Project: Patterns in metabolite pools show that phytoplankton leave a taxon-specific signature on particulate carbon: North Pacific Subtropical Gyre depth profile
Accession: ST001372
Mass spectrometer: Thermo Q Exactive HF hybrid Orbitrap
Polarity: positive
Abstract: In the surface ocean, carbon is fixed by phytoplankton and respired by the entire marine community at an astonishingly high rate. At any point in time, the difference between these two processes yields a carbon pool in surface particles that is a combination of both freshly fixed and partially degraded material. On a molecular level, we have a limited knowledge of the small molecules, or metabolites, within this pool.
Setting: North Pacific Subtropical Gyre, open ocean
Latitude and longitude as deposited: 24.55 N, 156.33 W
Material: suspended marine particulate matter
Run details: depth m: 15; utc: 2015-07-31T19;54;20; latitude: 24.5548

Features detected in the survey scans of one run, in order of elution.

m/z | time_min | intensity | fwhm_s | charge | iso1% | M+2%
195.994 | 7.64 | 1.3e5 | 542 | - | - | -
267.159 | 7.64 | 1.4e5 | 3 | 1 | 15 | -
330.228 | 7.64 | 6.2e4 | 3 | - | - | -
156.991 | 7.65 | 1.5e5 | 2 | - | - | -
198.185 | 7.65 | 3.6e5 | 4 | 1 | 14 | -
145.035 | 7.67 | 2.4e5 | 415 | - | - | -
156.991 | 7.67 | 1.5e5 | 4 | - | - | -
167.999 | 7.67 | 1.1e5 | 396 | - | - | -
199.988 | 7.68 | 7.2e5 | 9 | - | - | -
417.228 | 7.68 | 3.7e5 | 3 | 1 | 27 | -
353.211 | 7.68 | 1.0e5 | 3 | - | - | -
399.217 | 7.68 | 6.6e4 | 3 | 1 | 28 | -
269.117 | 7.68 | 5.2e4 | 2 | - | - | -
371.222 | 7.69 | 8.1e4 | 3 | 1 | 30 | -
195.123 | 7.70 | 1.3e5 | 3 | - | - | -
123.046 | 7.70 | 1.0e5 | 9 | - | - | -
209.117 | 7.70 | 8.2e4 | 1 | - | - | -
197.154 | 7.70 | 5.2e4 | 9 | - | - | -
227.201 | 7.71 | 5.9e4 | 3 | - | - | -
167.549 | 7.72 | 1.6e5 | 2 | 2 | 16 | -
189.060 | 7.73 | 1.5e5 | 5 | - | - | -
278.027 | 7.74 | 3.2e5 | 4 | 1 | 12 | 6
156.991 | 7.74 | 1.5e5 | 3 | - | - | -
339.069 | 7.74 | 1.4e5 | 4 | 1 | 15 | -
282.076 | 7.74 | 1.4e5 | 3 | 2 | 28 | -
190.058 | 7.74 | 6.7e4 | 4 | - | - | -
197.046 | 7.74 | 5.1e4 | 4 | - | - | -
319.054 | 7.74 | 3.2e5 | 4 | 1 | 12 | 6
294.000 | 7.74 | 2.0e5 | 4 | 1 | 16 | -
370.067 | 7.74 | 1.0e5 | 4 | 1 | 16 | 37
360.118 | 7.74 | 8.8e4 | 2 | 2 | 44 | -
195.050 | 7.74 | 8.2e4 | 4 | - | - | -
382.244 | 7.74 | 6.9e4 | 11 | - | - | -
175.535 | 7.74 | 6.0e4 | 4 | - | - | -
209.573 | 7.74 | 5.9e4 | 4 | - | - | -
275.088 | 7.74 | 5.9e4 | 3 | - | - | -
253.577 | 7.74 | 5.2e4 | 2 | - | - | -
180.073 | 7.75 | 3.7e5 | 3 | - | - | -
195.550 | 7.75 | 1.6e5 | 4 | - | - | -
450.249 | 7.75 | 9.9e4 | 2 | 1 | 31 | -
433.223 | 7.75 | 9.1e4 | 3 | 1 | 24 | -
266.101 | 7.75 | 6.5e4 | 2 | - | - | -
231.116 | 7.75 | 6.3e4 | 6 | - | - | -
380.095 | 7.75 | 5.6e4 | 4 | - | - | -
262.050 | 7.75 | 5.4e4 | 4 | - | - | -
216.561 | 7.75 | 5.3e4 | 4 | - | - | -
195.123 | 7.75 | 1.2e5 | 4 | - | - | -
233.114 | 7.76 | 1.4e5 | 4 | - | - | -
295.227 | 7.76 | 5.0e4 | 3 | - | - | -
289.144 | 7.77 | 1.3e5 | 2 | 1 | 17 | -
216.096 | 7.77 | 7.3e4 | 8 | - | - | -
331.259 | 7.77 | 6.5e4 | 3 | - | - | -
348.275 | 7.77 | 5.0e4 | 3 | - | - | -
127.039 | 7.78 | 2.4e5 | 1 | - | - | -
195.123 | 7.78 | 1.5e5 | 2 | - | - | -
315.196 | 7.78 | 8.8e4 | 5 | 1 | 28 | -
137.096 | 7.78 | 7.0e4 | 6 | - | - | -
589.303 | 7.78 | 6.3e4 | 3 | 1 | 45 | -
191.107 | 7.78 | 6.1e4 | 1 | - | - | -
111.021 | 7.80 | 3.2e5 | 24 | - | - | -
251.201 | 7.81 | 2.3e5 | 5 | 1 | 17 | -
127.039 | 7.81 | 3.1e5 | 1 | - | - | -
309.131 | 7.81 | 2.6e5 | 3 | 1 | 14 | -
269.211 | 7.81 | 1.9e5 | 4 | - | - | -
155.994 | 7.81 | 1.9e5 | 551 | - | - | -
304.176 | 7.81 | 1.6e5 | 2 | 1 | 14 | -
332.207 | 7.81 | 7.1e4 | 3 | - | - | -
156.991 | 7.82 | 1.4e5 | 6 | - | - | -
620.264 | 7.83 | 1.9e5 | 2 | 1 | 30 | -
217.162 | 7.83 | 1.4e5 | 26 | - | - | -
198.011 | 7.83 | 2.0e5 | 380 | 1 | 8 | 33
141.047 | 7.84 | 4.6e5 | 1 | - | - | -
201.185 | 7.84 | 3.9e5 | 2 | 1 | 10 | -
115.039 | 7.84 | 3.8e5 | 2 | - | - | -
113.060 | 7.84 | 3.7e5 | 1 | - | - | -
99.045 | 7.84 | 3.3e5 | 1 | - | - | -
126.055 | 7.84 | 3.0e5 | 1 | - | - | -
110.060 | 7.84 | 2.9e5 | 1 | - | - | -
195.123 | 7.84 | 2.2e5 | 8 | - | - | -
145.050 | 7.84 | 2.1e5 | 1 | - | - | -
113.024 | 7.84 | 2.0e5 | 1 | - | - | -
96.045 | 7.84 | 1.9e5 | 1 | - | - | -
123.056 | 7.84 | 1.8e5 | 1 | - | - | -
168.066 | 7.84 | 1.7e5 | 2 | - | - | -
124.040 | 7.84 | 1.6e5 | 1 | - | - | -
130.086 | 7.84 | 1.5e5 | 1 | - | - | -
188.564 | 7.84 | 1.4e5 | 5 | - | - | -
98.061 | 7.84 | 1.2e5 | 1 | - | - | -
183.175 | 7.84 | 1.2e5 | 4 | - | - | -
128.071 | 7.84 | 1.2e5 | 1 | - | - | -
112.076 | 7.84 | 1.1e5 | 2 | - | - | -
181.102 | 7.84 | 8.5e4 | 1 | - | - | -
114.055 | 7.84 | 7.3e4 | 1 | - | - | -
132.102 | 7.84 | 6.9e4 | 1 | - | - | -
125.060 | 7.84 | 6.8e4 | 3 | - | - | -
186.076 | 7.84 | 6.7e4 | 2 | - | - | -
143.070 | 7.84 | 5.5e4 | 2 | - | - | -
138.055 | 7.84 | 5.1e4 | 2 | - | - | -
199.988 | 7.85 | 6.8e5 | 8 | - | - | -
111.044 | 7.87 | 3.6e5 | 1 | - | - | -
